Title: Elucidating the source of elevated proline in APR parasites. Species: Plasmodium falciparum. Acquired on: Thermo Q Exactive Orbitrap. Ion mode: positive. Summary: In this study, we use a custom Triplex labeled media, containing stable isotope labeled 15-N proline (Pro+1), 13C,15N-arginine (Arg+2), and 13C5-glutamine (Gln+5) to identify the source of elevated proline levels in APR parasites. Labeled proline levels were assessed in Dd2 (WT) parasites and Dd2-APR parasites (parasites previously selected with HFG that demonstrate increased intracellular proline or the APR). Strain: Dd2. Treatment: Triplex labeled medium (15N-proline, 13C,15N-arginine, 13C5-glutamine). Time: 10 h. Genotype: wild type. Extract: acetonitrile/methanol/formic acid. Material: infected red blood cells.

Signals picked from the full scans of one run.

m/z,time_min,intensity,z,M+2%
510.393,7.74,1.7e6,1,5
144.982,7.75,1.2e7,1,46
141.959,7.75,3.0e6,-,-
121.966,7.75,1.8e6,-,-
182.986,7.79,1.9e6,-,-
90.091,7.81,2.6e6,1,-
100.076,7.82,1.2e7,-,-
277.062,7.83,7.3e7,1,9
299.044,7.83,2.3e6,1,11
410.411,7.83,5.2e6,1,-
132.066,7.83,3.1e6,1,-
239.116,7.84,1.7e6,-,-
239.143,7.86,3.6e6,-,-
482.361,7.86,2.7e6,1,-
515.162,7.86,1.6e7,1,-
239.200,7.86,5.3e6,-,-
501.181,7.86,4.2e6,-,-
263.084,7.86,3.8e6,-,-
531.125,7.87,3.1e6,-,-
293.025,7.87,1.9e6,-,-
237.319,7.88,1.9e6,-,-
240.913,7.88,1.8e6,-,-
239.106,7.89,1.0e9,1,4
477.205,7.89,2.2e8,1,8
261.088,7.89,8.5e7,1,1
499.187,7.89,5.0e7,1,-
737.286,7.89,1.6e7,1,16
240.105,7.89,6.3e6,-,-
715.304,7.89,4.1e6,1,18
133.061,7.89,3.4e6,-,-
517.158,7.89,2.1e6,-,-
531.125,7.89,1.1e7,1,40
293.025,7.89,4.6e6,-,-
99.091,7.89,1.8e6,-,-
182.985,7.90,3.5e6,-,-
141.959,7.90,2.2e6,-,-
239.206,7.92,3.6e6,-,-
239.063,7.92,2.5e6,-,-
239.071,7.92,2.1e6,-,-
384.395,7.92,5.1e6,1,-
106.086,7.92,1.8e6,-,-
239.143,7.93,3.1e6,-,-
368.186,7.94,4.4e6,-,-
130.087,7.95,7.6e6,1,-
283.070,7.95,3.9e6,1,6
469.197,7.97,4.3e6,1,-
231.098,7.99,2.6e6,-,-
135.067,8.00,7.2e6,-,-
182.986,8.00,3.0e6,-,-
141.959,8.00,1.9e6,-,-
147.077,8.01,3.2e6,-,-
135.067,8.02,8.2e6,-,-
152.093,8.02,6.1e6,-,-
130.050,8.02,4.5e6,1,-
483.213,8.02,3.8e6,1,4
245.114,8.02,3.5e6,1,-
117.068,8.04,6.4e6,-,-
356.170,8.05,2.5e6,1,5
116.071,8.06,6.5e6,1,-
118.071,8.06,1.6e7,1,1
117.068,8.06,9.6e6,-,-
100.076,8.09,1.2e7,1,-
182.986,8.10,2.7e6,1,-
141.959,8.10,1.7e6,1,-
117.068,8.11,4.2e6,-,-
104.107,8.12,4.0e6,-,-
203.139,8.12,2.6e6,1,-
247.167,8.13,1.5e7,1,1
124.087,8.13,6.6e6,1,1
141.959,8.13,3.2e6,-,-
110.020,8.13,1.8e6,-,-
104.107,8.15,6.6e7,-,-
100.076,8.17,1.3e7,-,-
187.108,8.17,4.5e6,1,-
104.107,8.17,2.7e8,-,-
105.110,8.19,2.2e7,-,-
104.107,8.21,5.1e8,1,-
104.107,8.23,5.1e8,-,-
141.959,8.26,2.3e6,-,-
104.107,8.28,1.9e8,-,-
218.139,8.29,2.2e6,1,-
132.077,8.29,5.1e7,1,-
105.110,8.31,6.1e6,-,-
184.986,8.31,2.0e6,1,38
160.134,8.32,7.3e6,1,-
139.988,8.34,1.8e6,1,-
100.076,8.37,1.2e7,-,-
100.076,8.41,1.2e7,-,-
255.101,8.47,1.8e6,1,6
82.537,8.57,1.7e6,-,-
242.000,8.58,2.6e6,1,26
151.036,8.58,2.6e7,1,14
128.020,8.58,1.1e7,1,15
110.009,8.58,6.6e6,1,15
169.046,8.58,3.2e6,1,15
94.045,8.58,3.0e6,-,-
265.016,8.58,2.6e6,1,26
141.959,8.59,5.1e6,1,-
138.996,8.59,2.0e6,1,-
287.889,8.59,1.9e6,1,-
123.041,8.59,1.9e6,1,16
305.900,8.59,1.6e6,1,-
182.986,8.61,7.3e6,-,-
530.283,8.61,2.9e6,1,5
113.964,8.62,2.4e6,-,-
152.036,8.63,1.9e6,-,-
154.991,8.63,1.6e6,1,-
204.124,8.65,3.3e7,1,1
100.076,8.65,1.2e7,-,-
110.020,8.67,4.1e6,-,-
98.512,8.67,4.0e6,-,-
159.969,8.67,2.4e6,-,-
113.964,8.67,2.2e6,-,-
262.165,8.68,3.3e6,1,-
146.118,8.73,1.9e7,1,-
125.987,8.77,1.2e7,-,-
167.013,8.77,6.6e6,1,1
143.997,8.77,4.2e6,-,-
84.960,8.77,3.4e6,-,-
162.113,8.80,1.1e7,1,1
188.129,8.80,2.7e6,1,-
118.086,8.81,2.3e6,-,-
100.076,8.82,1.2e7,-,-
131.118,8.89,1.0e7,1,-
100.076,8.90,1.2e7,-,-
144.982,8.91,1.1e7,1,47
141.959,8.91,4.6e6,-,-
110.020,8.91,3.9e6,-,-
98.512,8.91,3.7e6,-,-
113.964,8.91,2.8e6,-,-
121.966,8.91,1.8e6,-,-
154.991,8.91,1.8e6,-,-
118.086,8.93,5.1e7,1,-
140.068,8.94,3.3e6,1,-
100.076,8.95,1.3e7,-,-
287.889,8.96,2.0e6,-,-
305.900,8.96,1.7e6,1,-
142.027,9.10,2.1e6,1,-
118.087,9.11,1.8e6,-,-
375.224,9.12,2.1e6,-,-
142.027,9.14,2.3e6,-,-
664.117,9.17,9.3e6,1,7
175.119,9.18,1.8e7,-,-
176.123,9.18,4.2e6,1,41
177.120,9.19,1.5e8,1,-
141.959,9.20,5.6e6,1,-
110.020,9.20,2.9e6,-,-
98.512,9.20,2.5e6,-,-
287.889,9.20,2.3e6,1,-
305.900,9.20,2.1e6,1,14
138.996,9.20,1.6e6,-,-
141.959,9.25,4.1e6,-,-
100.076,9.25,1.3e7,-,-
156.077,9.26,6.0e7,1,-
110.071,9.27,1.3e7,1,-
100.076,9.27,1.3e7,-,-
178.059,9.28,2.7e6,-,-
146.981,9.29,2.3e6,-,-
123.056,9.30,6.5e6,1,-
118.071,9.31,2.7e7,1,-
135.098,9.31,1.6e7,-,-
117.087,9.31,6.8e6,-,-
117.074,9.31,2.3e6,1,51
133.097,9.31,2.8e6,1,5
116.071,9.32,5.2e6,1,-
141.959,9.33,3.5e6,-,-
72.081,9.35,3.1e6,-,-
141.959,9.36,2.4e6,-,-
130.087,9.37,3.5e6,-,-
72.081,9.38,1.2e7,-,-
100.076,9.39,1.3e7,-,-
118.071,9.39,4.0e6,-,-
141.959,9.39,3.1e6,-,-
110.072,9.39,2.1e6,-,-
72.081,9.40,1.3e7,1,-
73.078,9.41,1.9e6,1,-
72.081,9.42,1.4e7,1,1
89.107,9.42,5.6e6,1,1
84.081,9.42,3.4e6,1,-
129.103,9.42,2.1e6,-,-
147.113,9.42,4.7e7,1,-
169.095,9.42,1.8e6,-,-
110.072,9.42,1.7e6,-,-
130.087,9.43,4.3e7,1,-
309.166,9.43,1.4e7,-,-
118.071,9.43,3.3e6,-,-
141.959,9.43,3.1e6,-,-
129.103,9.43,1.9e6,1,-
110.020,9.44,2.1e6,-,-
287.889,9.44,2.0e6,1,11
113.964,9.44,1.7e6,-,-
305.900,9.44,1.7e6,1,16
98.512,9.45,2.0e6,-,-
310.170,9.45,1.8e6,1,-
331.148,9.45,4.1e6,1,2
146.981,9.45,3.0e6,1,-
72.081,9.46,6.9e6,-,-
229.155,9.47,3.6e6,1,-
72.081,9.50,4.2e6,-,-
144.983,9.50,8.2e6,1,41
